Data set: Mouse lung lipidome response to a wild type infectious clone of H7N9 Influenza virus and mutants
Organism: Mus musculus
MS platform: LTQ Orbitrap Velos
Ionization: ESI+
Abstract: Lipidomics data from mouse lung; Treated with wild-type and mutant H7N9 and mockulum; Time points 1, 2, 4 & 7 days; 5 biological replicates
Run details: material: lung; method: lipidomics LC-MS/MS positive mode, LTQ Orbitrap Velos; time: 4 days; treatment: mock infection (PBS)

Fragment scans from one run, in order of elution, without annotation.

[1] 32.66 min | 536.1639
147.065 0.04
149.044 0.67
167.055 0.16
221.083 0.13
223.063 0.09
225.042 0.09
239.094 0.06
281.050 0.73
283.029 0.03
299.061 1.00
326.965 0.08
341.017 0.08
344.975 0.39
359.027 0.12
415.035 0.13

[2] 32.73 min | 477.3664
221.169 0.04
222.175 0.06
291.238 0.03
369.346 0.05
370.198 0.17
403.327 0.04
419.354 0.05
432.410 0.16
444.183 0.09
459.522 0.42
460.300 1.00

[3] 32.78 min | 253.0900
59.051 0.26
111.132 0.04
142.909 0.03
147.110 0.04
151.095 0.08
153.099 0.03
168.926 0.07
176.985 0.04
181.175 0.05
193.135 0.19
194.989 0.64
197.253 0.09
207.136 0.13
209.127 0.04
210.969 0.76
217.217 0.32
235.123 1.00
236.063 0.11

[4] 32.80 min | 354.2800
103.022 1.00
175.016 0.72
266.924 0.15
309.186 0.04
336.335 0.11
337.216 0.36

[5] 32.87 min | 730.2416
206.935 0.08
223.002 0.16
266.987 0.03
280.976 0.11
296.977 0.15
315.033 0.04
340.931 0.11
354.984 0.41
371.018 0.62
429.049 0.96
445.044 1.00
463.097 0.03
503.165 0.04
519.180 0.08
651.156 0.04
665.776 0.04
667.089 0.38
712.396 0.05

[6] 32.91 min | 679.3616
183.998 0.15
307.226 0.18
485.354 0.11
491.306 0.11
494.455 0.39
517.257 0.12
550.349 0.11
551.452 0.11
575.190 0.45
576.139 0.13
581.428 0.19
592.869 0.10
595.086 0.10
605.338 0.20
616.559 0.21
619.445 0.51
620.547 0.13
621.441 0.48
623.298 0.17
633.646 0.26
634.558 0.19
642.774 0.12
643.544 0.27
644.232 0.14
660.584 0.27
661.537 1.00
662.412 0.43
667.853 0.20

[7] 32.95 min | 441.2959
128.988 0.31
171.031 0.11
247.208 0.12
253.143 0.14
267.312 0.21
269.209 0.61
283.234 0.80
287.146 0.44
301.208 0.30
309.254 0.13
311.260 0.13
315.195 0.72
323.206 0.11
329.245 0.14
342.246 0.29
351.309 0.12
357.110 0.10
368.334 0.17
378.379 0.16
380.399 0.12
381.389 0.63
383.398 0.17
384.348 0.12
385.339 0.31
396.386 0.33
405.285 0.12
423.282 1.00
424.251 0.42

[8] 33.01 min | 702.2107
223.090 0.29
281.092 0.16
297.280 0.13
333.385 0.11
355.076 0.19
364.416 0.19
369.392 0.15
371.122 0.57
373.294 0.10
429.169 0.80
445.123 1.00
463.444 0.09
469.285 0.10
496.273 0.09
502.369 0.10
514.461 0.11
517.515 0.30
599.883 0.13
603.512 0.18
604.570 0.09
615.517 0.29
638.819 0.13
642.730 0.11
666.376 0.25
667.235 0.64
683.878 0.58
684.733 0.59
685.623 0.26

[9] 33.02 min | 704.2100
184.012 1.00
223.172 0.07
279.290 0.08
298.311 0.07
355.135 0.17
371.268 0.09
373.186 0.08
430.180 0.07
431.142 0.13
432.197 0.07
446.131 0.10
447.310 0.19
464.378 0.11
504.987 0.08
519.445 0.29
537.347 0.08
563.732 0.15
580.529 0.07
588.582 0.11
606.617 0.21
617.579 0.14
641.569 0.12
644.505 0.06
645.745 0.07
669.065 0.54
685.901 0.39
686.652 0.44
687.498 0.11

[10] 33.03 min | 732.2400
184.003 1.00
281.086 0.03
355.081 0.05
357.073 0.05
371.081 0.08
372.121 0.03
373.240 0.06
429.035 0.08
430.183 0.06
431.079 0.14
445.176 0.07
446.231 0.07
447.246 0.15
669.087 0.13
713.804 0.03
714.549 0.06

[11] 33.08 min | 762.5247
184.006 0.12
577.558 1.00
621.560 0.16
744.456 0.09

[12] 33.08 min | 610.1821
149.044 0.17
167.055 0.03
221.083 0.27
239.094 0.13
266.997 0.04
281.050 0.16
285.008 0.31
299.060 0.21
344.975 0.05
355.068 1.00
400.983 0.12
415.035 0.09
418.994 0.06

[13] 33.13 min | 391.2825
113.097 0.31
148.975 1.00
167.051 0.22
260.979 0.21
279.148 0.95
373.296 0.08

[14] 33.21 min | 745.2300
184.010 0.36
353.081 0.08
432.205 0.16
433.369 0.38
434.376 0.38
435.479 0.16
461.254 0.17
463.403 0.08
483.428 0.08
489.229 0.12
497.401 0.11
501.479 0.11
561.566 0.12
573.645 0.10
604.685 0.10
619.842 0.11
621.625 0.09
645.779 0.08
647.586 0.32
657.877 0.11
669.421 0.09
685.473 1.00
686.429 0.54
687.252 0.18
700.961 0.11
726.735 0.45
727.655 0.85
728.627 0.09

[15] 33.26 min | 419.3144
85.083 0.14
113.089 0.09
127.050 0.51
141.047 0.11
148.944 0.12
261.075 0.23
275.051 1.00
279.146 0.03
289.054 0.23
293.124 0.20
307.199 0.04

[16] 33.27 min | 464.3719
100.112 0.30
111.942 0.16
119.855 0.22
149.023 1.00
166.894 0.15
181.163 0.14
200.873 0.18
202.935 0.19
264.899 0.15
362.437 0.16

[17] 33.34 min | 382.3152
103.050 1.00
175.045 0.53
269.147 0.03
305.009 0.03
322.358 0.10
323.285 0.07
324.301 0.04
337.312 0.28
338.945 0.04
346.322 0.08
347.381 0.04
364.285 0.49
365.280 0.13

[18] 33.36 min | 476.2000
221.032 0.06
295.236 0.03
369.138 0.26
413.337 0.05
431.336 0.91
443.220 0.09
457.801 0.07
459.098 1.00

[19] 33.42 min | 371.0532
128.979 0.07
147.012 0.07
194.998 0.11
241.110 0.07
259.146 0.25
294.952 0.05
310.993 0.04
328.977 0.49
353.127 0.10
355.005 1.00

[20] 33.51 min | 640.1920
280.996 1.00
297.121 0.71
298.948 0.41
355.007 0.65
371.055 0.80
373.118 0.33
445.286 0.09
455.402 0.37
475.252 0.10
503.291 0.13
510.101 0.11
535.170 0.29
548.588 0.10
559.267 0.19
576.519 0.22
577.499 0.34
580.623 0.15
581.590 0.12
582.565 0.28
583.377 0.76
584.318 0.29
594.484 0.31
595.282 0.82
596.339 0.11
597.702 0.09
621.505 0.15
622.377 0.48
623.437 0.39

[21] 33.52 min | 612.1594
149.044 0.18
151.041 0.04
167.055 0.06
171.140 0.03
221.083 0.31
222.086 0.05
223.079 0.11
225.043 0.04
239.094 0.14
240.094 0.04
241.089 0.05
281.050 0.11
283.046 0.11
285.009 0.30
286.008 0.13
287.006 0.19
299.061 0.25
300.060 0.06
301.059 0.14
355.068 0.70
356.069 0.33
357.066 1.00
400.984 0.05
401.982 0.03
402.980 0.13
417.034 0.11
420.992 0.08
491.048 0.03

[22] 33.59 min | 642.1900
281.006 0.33
282.239 0.15
283.062 0.33
297.079 0.33
298.142 0.33
299.028 0.39
301.022 0.25
355.276 0.20
356.147 0.14
357.120 0.15
371.278 0.17
373.134 0.52
393.444 0.13
405.466 0.13
525.398 0.18
543.524 0.21
561.523 0.18
578.751 0.23
579.517 0.50
582.444 0.13
584.390 0.20
596.351 0.27
597.248 0.59
598.504 0.30
607.531 0.24
623.543 0.59
624.524 1.00
625.526 0.51

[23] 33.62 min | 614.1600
179.203 0.06
281.105 0.23
283.028 0.27
297.094 0.25
298.931 0.22
300.178 0.08
301.055 0.08
355.075 0.16
356.087 0.19
357.071 0.52
358.081 0.22
359.113 0.17
371.202 0.09
372.241 0.11
373.139 0.29
375.112 0.10
415.270 0.13
511.905 0.06
533.540 0.08
551.441 0.16
553.982 0.10
568.472 0.06
578.383 0.05
579.375 0.11
581.232 0.08
595.768 0.19
596.689 0.73
597.399 1.00

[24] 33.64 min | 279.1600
123.163 0.04
148.990 0.23
167.074 0.07
205.023 1.00
219.205 0.05
221.120 0.04
223.161 0.04
243.291 0.06
261.163 0.30

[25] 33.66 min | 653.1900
323.211 0.10
337.346 0.11
341.225 0.21
342.361 0.08
367.224 0.09
369.237 0.11
383.209 0.08
386.158 0.07
391.102 0.21
397.254 0.18
447.159 1.00
448.372 0.15
468.357 0.39
541.430 0.09
547.530 0.08
561.620 0.09
565.558 0.10
589.440 0.22
590.488 0.29
593.344 0.11
594.718 0.11
595.411 0.10
597.419 0.46
608.533 0.22
618.590 0.09
634.580 0.27
635.467 0.74
636.890 0.26

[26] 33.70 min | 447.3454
85.026 0.17
99.099 0.19
141.019 0.73
148.949 0.07
166.988 0.03
288.329 0.18
289.102 1.00
307.181 0.44
343.018 0.08
391.132 0.03
429.356 0.21
430.958 0.91

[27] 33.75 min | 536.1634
149.044 0.56
167.055 0.12
221.083 0.11
223.062 0.09
225.042 0.03
239.095 0.06
281.050 0.68
299.061 1.00
326.964 0.05
341.017 0.09
344.975 0.26
359.027 0.14
415.035 0.39
424.211 0.03

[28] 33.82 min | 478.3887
97.065 0.68
100.112 1.00
108.979 0.30
113.060 0.39
115.075 0.45
123.080 0.61
149.022 0.53
277.265 0.33
296.256 0.30
355.678 0.34
372.363 0.34
409.117 0.40

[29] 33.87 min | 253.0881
123.062 0.08
133.029 0.05
137.134 0.03
141.083 0.05
155.090 0.04
161.057 0.04
169.026 0.15
178.971 0.05
181.146 0.06
193.113 0.27
194.996 0.63
207.148 0.15
210.959 1.00
217.148 0.17
225.067 0.03
235.160 0.99

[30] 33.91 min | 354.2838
103.051 1.00
175.035 0.84
266.966 0.08
336.355 0.08
337.214 0.34

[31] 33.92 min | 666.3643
147.116 0.03
184.073 0.04
215.142 0.07
223.051 0.25
244.997 0.04
271.205 0.12
279.113 0.25
321.029 0.03
335.176 0.09
377.088 0.06
397.058 0.03
433.152 0.31
453.120 0.28
509.183 0.51
565.247 0.04
621.308 1.00

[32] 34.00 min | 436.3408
91.102 0.04
98.984 0.36
100.112 1.00
123.851 0.03
131.159 0.04
149.023 0.23
167.000 0.05
221.798 0.04
234.232 0.04
258.018 0.04
324.231 0.16
416.250 0.03

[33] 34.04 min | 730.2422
183.936 0.14
222.945 0.24
281.056 0.34
297.037 0.25
341.135 0.11
355.024 0.68
364.447 0.08
371.109 0.53
429.034 0.88
445.073 1.00
503.068 0.09
519.174 0.24
545.428 0.15
546.513 0.07
565.729 0.10
588.698 0.11
589.514 0.89
631.631 0.18
632.597 0.14
641.671 0.12
667.186 0.76
668.012 0.13
669.432 0.09
670.438 0.18
671.538 0.10
711.719 0.14
712.605 0.55
713.578 0.16

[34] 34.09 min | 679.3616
273.094 0.08
349.300 0.10
365.252 0.10
377.323 0.11
415.365 0.08
421.432 0.09
473.909 0.12
493.493 0.17
494.491 0.26
515.140 0.13
561.407 0.17
567.146 0.09
576.481 0.08
580.365 0.11
581.573 0.15
586.322 0.12
591.607 0.08
603.320 0.15
619.345 0.16
621.382 0.12
633.559 0.23
634.493 0.12
635.493 0.10
643.472 0.08
660.600 0.19
661.473 1.00
662.538 0.70
664.531 0.10

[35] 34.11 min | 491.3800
192.965 0.04
270.282 0.11
297.356 0.05
319.275 0.08
322.230 0.04
329.349 0.05
341.229 0.04
355.208 0.04
359.795 0.05
378.310 0.04
391.308 0.05
403.123 0.12
410.226 0.04
417.337 0.06
428.337 0.09
429.395 0.07
431.270 0.19
432.291 0.06
433.341 0.22
435.261 0.15
445.287 0.06
446.366 0.09
449.316 0.09
454.841 0.04
455.530 0.11
473.390 1.00
474.407 0.31
482.961 0.22

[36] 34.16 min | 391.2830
71.096 0.11
113.050 0.29
148.958 0.99
166.951 0.22
260.989 0.23
279.122 1.00
373.293 0.08

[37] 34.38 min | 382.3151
103.033 1.00
175.079 0.52
319.294 0.05
322.311 0.05
337.325 0.36
364.301 0.35
365.394 0.15

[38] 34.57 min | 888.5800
281.124 0.06
455.378 0.35
456.358 0.20
550.143 0.05
571.738 0.07
594.530 0.05
604.416 0.08
671.146 0.04
675.380 0.04
681.629 0.08
703.654 1.00
748.499 0.06
752.381 0.06
782.843 0.05
783.762 0.05
790.645 0.04
800.576 0.38
801.627 0.40
802.706 0.10
814.659 0.10
815.852 0.05
818.984 0.04
828.616 0.07
829.553 0.07
832.563 0.07
852.447 0.11
857.746 0.17
870.588 0.34

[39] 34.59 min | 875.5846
219.216 0.10
495.512 0.09
552.505 0.07
575.629 0.12
576.597 0.08
590.456 0.07
643.638 0.07
689.602 0.06
690.762 1.00
733.833 0.10
756.636 0.11
770.643 0.19
774.638 0.12
781.693 0.06
787.656 0.06
788.634 0.34
789.588 0.15
790.493 0.12
799.268 0.06
813.599 0.10
815.591 0.31
817.560 0.24
830.583 0.14
832.553 0.10
844.526 0.10
845.862 0.07
857.555 0.37
858.783 0.08

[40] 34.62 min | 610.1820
149.044 0.47
167.055 0.12
221.083 0.51
225.042 0.08
239.094 0.30
266.998 0.14
268.978 0.04
281.050 0.32
283.262 0.04
285.009 1.00
299.061 0.46
326.964 0.04
344.976 0.16
355.069 0.82
359.027 0.04
400.983 0.26
415.037 0.06
418.994 0.16

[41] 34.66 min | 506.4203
123.030 0.04
155.161 0.13
165.042 0.03
251.127 0.07
289.145 0.03
375.309 0.03
376.236 0.03
395.230 0.03
409.335 0.03
418.094 0.04
419.203 0.05
431.386 0.03
433.399 0.03
443.395 0.13
446.295 0.05
447.280 0.05
460.551 0.15
461.371 1.00
488.423 0.29
489.461 0.20

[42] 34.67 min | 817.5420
117.929 0.03
163.111 0.07
165.126 0.03
176.991 0.12
184.073 1.00
185.076 0.11
195.002 0.43
213.172 0.03
219.174 0.15
235.814 0.03
313.273 0.28
336.191 0.12
385.272 0.07
407.254 0.07
415.220 0.19
425.262 0.11
433.232 0.66
463.475 0.04
487.220 0.26
498.298 0.04
505.230 0.70
579.272 0.05
600.508 0.06
632.569 0.08
645.482 0.09
669.280 0.04
694.571 0.03
799.488 0.06

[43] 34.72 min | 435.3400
85.110 0.41
86.121 0.18
99.087 0.24
100.125 0.14
127.099 0.60
128.056 0.56
129.109 0.10
141.099 0.52
142.076 0.55
151.085 0.13
275.301 0.24
276.173 0.55
277.217 0.60
289.165 0.24
290.249 0.43
291.186 0.44
294.180 0.36
295.181 0.62
308.220 0.27
309.193 0.18
320.940 0.28
322.926 1.00
324.781 0.27
375.258 0.16
379.194 0.10
390.215 0.11
417.387 0.92
418.496 0.19

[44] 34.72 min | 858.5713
110.020 0.05
120.966 0.18
184.072 0.17
207.997 1.00
349.135 0.03
365.853 0.03
487.217 0.11
605.302 0.03
651.534 0.17
673.513 0.41
770.473 0.03
771.486 0.65

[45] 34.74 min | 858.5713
207.934 0.08
574.321 0.04
651.559 0.09
655.472 0.04
673.535 1.00
674.471 0.04
760.673 0.08
770.646 0.05
771.539 0.90
772.502 0.05
773.615 0.05
798.533 0.03
802.612 0.05
840.676 0.10

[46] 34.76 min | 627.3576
195.067 0.22
203.238 0.05
269.273 0.06
341.323 1.00
343.155 0.05
442.306 0.04
463.463 0.04
466.112 0.03
529.463 0.03
546.462 0.04
569.536 0.08
581.973 0.05
591.695 0.03
609.484 0.21
610.412 0.04

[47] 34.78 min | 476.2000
221.077 0.08
295.118 0.04
369.095 0.30
413.186 0.04
431.257 0.67
443.068 0.06
457.690 0.03
458.460 0.17
459.106 1.00

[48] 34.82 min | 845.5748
99.932 0.06
120.965 0.08
184.072 0.42
203.772 0.06
217.157 0.17
219.173 1.00
222.014 0.11
260.163 0.07
307.154 0.06
339.286 0.08
346.178 0.14
385.308 0.06
444.712 0.06
505.226 0.08
506.239 0.15
507.234 0.15
690.174 0.06
708.964 0.06
800.609 0.06

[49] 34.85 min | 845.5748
203.078 0.03
217.113 0.10
219.121 0.37
346.118 0.24
505.256 0.05
506.394 0.08
507.287 0.08
564.319 1.00
574.549 0.03
576.376 0.10
631.509 0.04
632.364 0.69
660.678 0.30
688.479 0.09
744.651 0.05
782.726 0.03
827.703 0.16

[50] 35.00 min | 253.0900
123.156 0.07
139.131 0.04
147.105 0.03
149.153 0.04
151.005 0.08
161.119 0.03
169.141 0.07
175.073 0.06
177.010 0.11
182.918 0.05
193.093 0.13
194.962 0.68
197.104 0.07
207.219 0.05
208.110 0.03
210.997 0.77
217.190 0.17
225.177 0.04
235.154 1.00
236.179 0.06

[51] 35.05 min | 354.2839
103.035 1.00
175.072 0.79
267.054 0.06
309.276 0.04
336.361 0.10
337.208 0.36
